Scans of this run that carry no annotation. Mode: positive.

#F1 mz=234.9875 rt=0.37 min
191.981,100  146.067,93  112.054,92  193.977,90  159.960,85  95.130,83  148.099,80  181.088,78  202.112,76  233.109,76  188.992,75  145.025,73  192.008,73  109.101,71  173.932,71  214.983,71  219.109,71  130.965,69  137.996,69  177.990,69  106.047,68  142.949,68  215.100,68  189.987,64  191.000,63  160.093,59  174.981,59  173.017,58

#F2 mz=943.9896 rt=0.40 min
943.985,100  229.124,54  907.418,45  213.091,43  399.021,43  417.159,43  247.123,42  615.915,42  350.913,41  257.079,38  755.829,38  849.973,37  704.186,36  729.978,35  464.869,34  784.899,34  781.974,33  531.377,28  518.800,27  717.765,24  649.892,22  720.668,22  445.505,17  446.026,16  431.763,13  176.956,9  588.838,8  444.745,7

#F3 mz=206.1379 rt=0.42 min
186.998,100  206.136,60  125.991,59  186.955,54  188.124,51  114.058,48  130.949,46  128.957,44  179.053,43  131.953,39  152.820,38  113.962,29  89.024,27  102.055,27  148.046,23  204.052,20  146.823,13  161.006,12

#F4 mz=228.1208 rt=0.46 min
186.950,100  141.961,62  117.942,55  128.118,55  103.057,54  189.960,53  114.935,49  144.982,47  207.028,47  128.953,46  187.968,46  130.965,45  185.008,43  209.155,42  124.984,39  154.988,37  171.961,36  151.110,35  155.980,35  210.984,35  152.972,33  112.951,31  85.064,30  105.932,30  204.966,27  187.186,25  181.152,24  130.940,20

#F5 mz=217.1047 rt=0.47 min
217.106,100  147.966,27  173.127,27  116.056,25  189.061,25  175.031,24  202.260,23  197.032,22  180.952,21  174.997,21  193.003,20  170.059,19  116.971,18  130.065,17  170.971,14  179.794,10  176.956,7

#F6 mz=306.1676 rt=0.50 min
306.170,100  219.133,74  244.997,40  270.054,40  96.905,38  201.123,36  147.078,35  171.112,35  120.137,34  257.111,34  193.011,33  220.135,33  229.115,33  278.066,33  148.077,31  129.061,31  175.069,30  157.058,29  188.025,29  189.017,29  260.040,28  271.137,24  175.178,22  107.010,15  117.040,15  272.795,7

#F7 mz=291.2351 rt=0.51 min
160.134,100  161.137,42  160.060,29  291.231,27  216.140,26  273.213,26  145.966,22  142.125,20  118.957,19  158.962,18  179.069,17  275.150,16  274.236,15

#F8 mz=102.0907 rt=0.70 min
102.092,100  100.073,40

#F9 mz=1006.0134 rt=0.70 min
943.995,100  944.978,35  241.119,34  518.936,30  552.151,30  406.895,27  383.083,23  944.998,23  241.212,22  630.886,21  626.475,21  785.244,20  929.073,20  677.650,19  784.090,18  876.253,18  945.969,18  696.754,18  944.147,18  945.022,18  985.025,17  481.265,16  717.514,15  945.315,14  670.416,14  563.880,12  856.891,11  552.338,9

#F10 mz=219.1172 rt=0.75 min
217.109,100  207.885,54  199.957,40  132.120,39  174.153,31  176.926,28  203.121,23  173.002,13

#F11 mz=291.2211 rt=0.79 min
160.134,100  161.135,63  196.976,51  282.872,49  232.022,48  273.211,46  172.970,44  228.973,41  234.033,41  201.016,40  206.979,40  192.155,39  274.220,39  151.007,38  140.104,37  105.913,33  202.971,33  260.287,32  289.189,30  176.030,7  286.263,6

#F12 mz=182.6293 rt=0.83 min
127.971,100  97.968,90  163.999,90  141.960,85  142.964,80  181.069,80  164.081,75  115.968,68  140.946,66  145.903,63  167.067,63  169.955,63  163.020,59  98.937,54  178.008,54  159.967,53  140.967,51  142.163,51  164.061,17

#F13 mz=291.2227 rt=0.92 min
160.135,100  273.215,69  142.120,65  158.118,51  127.830,49  215.915,48  102.094,47  271.200,45  161.140,44  147.110,41  164.923,39  248.110,38  140.104,35  275.992,32  220.939,31  254.844,28  243.194,27  274.223,21  159.020,5

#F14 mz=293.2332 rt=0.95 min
273.226,100  161.142,64  211.027,53  291.227,53  143.121,52  97.989,50  122.859,45  259.030,45  204.932,44  215.112,42  142.119,41  162.139,41  160.131,37  257.032,37  235.088,36  275.229,36  277.217,35  225.885,31

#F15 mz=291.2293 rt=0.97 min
160.133,100  273.217,46  140.127,41  251.109,34  161.142,31  127.104,28  96.082,27  142.125,27  271.193,26  289.208,26  273.170,24  251.037,23  251.936,22  269.015,22  275.216,22  289.126,22  274.230,21  142.940,20  162.137,20  289.291,19  235.079,19  253.052,18  253.185,15  227.086,5

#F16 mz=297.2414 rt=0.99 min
258.249,100  257.248,86  235.137,62  211.077,61  243.014,58  239.246,48  239.222,46  158.919,44  140.913,41  161.140,41  177.006,41  279.223,41  233.058,40  253.132,40  280.967,37  281.061,33  282.039,33  253.870,29  229.191,28  275.279,28  240.239,25  221.226,21  198.869,17  183.094,10  249.098,5

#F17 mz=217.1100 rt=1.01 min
178.125,100  215.109,78  197.124,71  215.086,68  128.991,57  199.951,49

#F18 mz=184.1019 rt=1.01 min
141.960,100  145.930,29  139.074,26  144.000,23  167.108,23  142.962,23  166.052,22  114.958,21  157.990,20  167.064,19  144.991,18  184.103,18  123.082,15  112.957,13  131.971,6

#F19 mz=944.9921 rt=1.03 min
813.814,100  424.877,96  945.004,96  183.108,76  500.769,76  266.079,74  497.897,74  770.741,62  444.531,54  843.499,50  796.674,48  886.179,48  475.659,42  730.947,42  116.043,40  831.612,38  394.945,32  655.949,28

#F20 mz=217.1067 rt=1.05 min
217.105,100  128.091,36  157.081,34  91.121,31  156.926,30  164.982,30  169.973,29  197.130,29  167.008,28  174.989,28  125.985,27  215.091,26  210.975,25  138.917,20

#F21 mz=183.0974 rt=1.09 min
183.099,100  141.958,30  181.081,22  123.044,13  142.961,13  143.998,13  159.966,13  162.941,12  123.077,11  143.964,11  112.953,11  139.962,11  139.079,10  165.090,10  161.959,9  97.968,9  125.987,9  125.059,8  140.052,8  126.920,6  156.137,5  153.081,5  142.004,4  140.974,3  181.233,3

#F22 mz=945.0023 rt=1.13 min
264.008,100  323.202,91  669.865,79  793.777,77  613.335,72  297.073,70  824.841,70  920.817,55  629.422,49  476.791,34  899.044,30  553.714,23  476.848,19  253.985,11

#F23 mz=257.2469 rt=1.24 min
187.163,100  217.993,85  248.935,77  228.989,62  121.098,58  195.095,57  149.128,51  183.943,51  255.153,47

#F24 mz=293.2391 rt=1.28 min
293.243,100  160.132,94  162.139,27  273.215,22  158.117,19  291.083,17  142.124,16  291.247,16  241.138,15  153.056,15  252.970,14  92.052,14  161.132,14  179.064,14  274.226,14  291.212,14  147.045,13  237.983,13  226.978,13  139.036,12  277.121,12  265.783,11  280.044,10  279.182,10  254.867,8  274.912,8  250.967,7  152.849,6

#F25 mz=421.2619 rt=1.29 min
339.199,100  291.985,58  171.143,49  382.448,44  355.199,40  301.930,39  156.911,30  279.099,30  361.392,28  306.884,27  260.017,5

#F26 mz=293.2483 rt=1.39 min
160.134,100  293.247,85  273.215,51  142.118,35  159.120,32  119.055,27  205.006,25  252.891,25  140.106,22  157.173,21  162.028,19  236.099,19  124.046,18  161.132,18  207.114,17  207.062,16  254.876,15  277.174,15  250.060,14  92.902,13  188.798,8  291.088,8  188.156,7

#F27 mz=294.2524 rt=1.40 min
160.134,100  264.911,32  103.037,27  286.212,26  124.111,24  140.042,24  271.891,24  142.123,24  179.112,23  192.017,19  250.217,18  83.906,15  254.857,14  237.051,12  245.162,10  288.986,8  161.967,6  251.854,3

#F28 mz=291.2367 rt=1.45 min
139.041,100  160.135,71  164.078,45  249.129,45  140.113,40  254.200,40  126.049,36  251.153,36  161.135,36  244.235,36  271.249,35  274.223,34  146.117,33  165.054,32  176.881,32  188.856,30  276.075,29  273.216,29  142.113,26  248.938,25  227.954,25  106.087,21  123.104,20  160.854,19  160.184,15  197.994,10  265.738,5

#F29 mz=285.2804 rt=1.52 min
285.278,100  243.228,33  247.244,27  157.128,25  145.970,24  112.115,24  153.127,24  215.198,24  267.014,22  141.961,22  135.117,21  221.981,21  177.183,21  118.953,20  228.989,20  187.172,19  168.991,18  265.261,18  176.993,18  189.058,18  201.183,18  167.144,17  163.149,17  148.989,16  269.246,16  193.993,16  257.242,16  231.762,15

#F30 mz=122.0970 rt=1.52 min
110.976,100  105.071,98

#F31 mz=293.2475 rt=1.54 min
160.133,100  161.133,27  273.220,20  81.959,19  210.017,18  103.053,18  129.000,17  184.097,17  161.065,16  235.048,16  123.038,16  158.963,15  207.991,15  252.967,15  104.865,15  140.106,14  190.020,13  291.091,13  140.977,13  142.125,13  249.158,13  273.278,13  147.105,12  140.038,12  205.094,11  207.074,11  213.931,10  226.877,9

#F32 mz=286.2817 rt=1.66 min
210.958,100  129.127,93  97.101,89  228.904,87  247.246,87  193.997,85  284.286,85  267.157,80  203.791,71  243.231,67  262.849,55  227.089,53

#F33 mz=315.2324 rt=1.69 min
315.230,100  144.912,49  130.997,48  147.995,48  223.201,45  222.049,44  223.094,42  208.945,39  263.133,39  272.111,35  116.960,33  286.097,22  197.910,6  159.047,5  241.787,5  283.743,5

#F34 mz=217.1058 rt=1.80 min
217.103,100  144.081,55  118.067,44  176.112,38  176.969,32  120.927,31  201.115,31  151.027,29  176.934,29  137.137,27  117.033,27  131.976,27  174.991,27  174.946,26  85.038,22  130.035,22  215.062,21  170.976,20  176.075,13

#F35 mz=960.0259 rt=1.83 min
809.390,100  821.432,89  207.065,84  597.134,84  551.767,82  841.909,82  800.863,80  651.943,77  704.370,68  673.919,66  923.046,66  801.714,64  802.965,61  830.996,61  944.978,50  281.955,32  788.537,27  190.083,23  407.888,11  469.295,11

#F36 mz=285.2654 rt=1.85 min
124.031,100  265.251,94  178.167,89  239.019,87  116.064,80  251.999,76  247.242,71  195.151,69  111.081,67  136.151,65  113.915,62  268.949,62  283.126,62  113.059,58  153.123,56  243.880,53  96.873,51  234.942,44  157.013,42

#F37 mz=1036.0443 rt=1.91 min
943.997,100  978.402,70  572.542,57  714.026,49  490.842,47  756.567,46  710.117,45  921.982,41  823.675,36  852.916,34  883.406,34  753.871,33  851.893,33  755.117,30  810.964,29  809.792,27  852.962,27  862.708,24  945.988,24  860.016,15  133.979,13  251.964,7  210.125,5  972.599,5

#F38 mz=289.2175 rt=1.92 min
139.044,100  273.218,64  286.087,47  273.080,46  289.221,40  253.204,37  165.066,36  234.908,36  272.873,35  119.055,34  207.069,34  250.964,34  274.932,31  251.087,31  245.982,30  255.983,23  207.104,4

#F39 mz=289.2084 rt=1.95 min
139.037,100  123.042,60  201.855,58  174.991,54  256.034,54  135.039,53  196.011,53  161.039,43  239.903,41  253.198,41  273.212,41  287.297,41  191.887,39  273.081,37  147.045,36  187.104,36  188.990,36  228.965,36  270.060,36  165.064,34  144.101,22

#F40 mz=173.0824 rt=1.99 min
173.079,100  130.976,31  150.033,30  153.091,26  170.987,21  158.120,20  110.011,19  131.996,18  139.856,16  132.844,14  137.968,13  133.013,7

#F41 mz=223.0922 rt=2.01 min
223.094,100  141.956,96  211.068,39  205.088,37  135.933,33  171.018,30  171.122,30  125.090,28  207.125,27  98.975,26  182.959,26  174.983,24  180.008,24  142.957,21  169.978,21  154.950,11

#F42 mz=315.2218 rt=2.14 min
281.098,100  315.226,53  197.086,45  221.001,37  194.054,36  133.045,35  284.141,35  281.127,35  290.785,33  214.100,32  299.107,32  177.793,30  271.091,30  201.123,30  313.163,30  264.095,28  271.058,28  189.058,27  209.086,27  179.042,25  206.887,25  106.062,24  285.273,23  229.052,20  271.252,18  87.923,17  168.043,17  243.026,17

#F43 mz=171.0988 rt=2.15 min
171.099,100  169.049,52  84.963,27  146.955,25  112.018,24  154.960,24  130.005,24  143.109,24  125.059,22  113.021,21  137.039,21  150.961,21  109.064,20  128.984,20  151.962,20  129.935,19  113.063,19  125.987,18  153.095,18  111.043,16  126.951,16  156.109,16  142.054,15  130.965,14  90.970,10

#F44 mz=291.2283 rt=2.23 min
160.134,100  229.010,65  273.215,65  124.912,62  100.083,57  268.887,56  274.228,55  291.232,54  253.838,52  131.006,45  247.915,45  289.118,45  244.070,43  192.883,39  289.213,29  203.192,7  206.218,6

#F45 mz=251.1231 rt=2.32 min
251.122,100  232.076,28  209.032,23  234.948,21  154.990,16  192.878,13  194.998,13  184.038,11  193.836,8

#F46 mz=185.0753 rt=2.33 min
141.958,100  151.063,40  100.931,34  139.039,34  125.057,34  142.964,34  163.941,33  153.059,29  145.954,25  127.034,23  118.940,22  169.088,22  97.968,21  165.893,20  97.044,4

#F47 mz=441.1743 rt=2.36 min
441.172,100  291.148,22  145.051,19  349.037,19  245.998,18  328.840,18  157.086,17  314.994,16  188.905,15  381.297,15  399.040,15  421.323,15  218.949,15  335.926,15  384.194,14  427.045,13  438.221,13  185.046,12  382.970,12  439.222,12  135.117,12  379.310,12  438.880,10  426.207,10  408.795,9  299.111,8  438.920,7  434.210,6

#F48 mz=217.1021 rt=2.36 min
217.106,100  198.157,24  207.057,20  193.008,19  215.079,18  174.991,17  189.102,17  146.999,13  148.836,3

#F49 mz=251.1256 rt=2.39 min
251.128,100  240.122,18  194.043,16  175.983,15  201.061,15  230.210,15  249.075,14  208.919,14  193.993,14  232.071,14  227.966,13  87.024,11  141.997,11  93.867,9  194.865,8

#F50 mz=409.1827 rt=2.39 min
409.181,100  303.006,23  110.070,20  197.054,20  203.053,19  196.957,19  201.126,19  279.162,18  189.039,18  302.071,18  132.101,17  321.220,17  277.088,16  112.085,15  368.233,15  403.437,15  407.007,14  407.196,14  131.019,13  239.087,13  407.115,13  405.671,8

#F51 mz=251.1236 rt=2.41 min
251.124,100  105.034,22  178.120,22  196.974,19  193.077,18  177.931,17  115.957,17  233.081,17  184.019,16  212.151,16  249.070,16  140.071,15  194.002,15  117.087,14  191.022,14  159.902,14  204.072,14  203.073,12  249.104,12  226.945,11  121.105,11  232.101,11  183.997,10  229.043,10  241.076,10  249.177,8  88.885,7  231.983,4

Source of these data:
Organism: Homo sapiens
Acquired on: maXis
Study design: Skin swabs from many body sites of two healthy volunteers were analysed by LC-MS/MS to map the molecular composition of the skin surface in 3D. Beauty products used by the subjects and blanks are also included.
This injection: clinical group: healthy; extract: ethanol-water (1:1); method: electrospray ionization (positive), C18 reverse phase, maXis Impact; material: skin swab
Project: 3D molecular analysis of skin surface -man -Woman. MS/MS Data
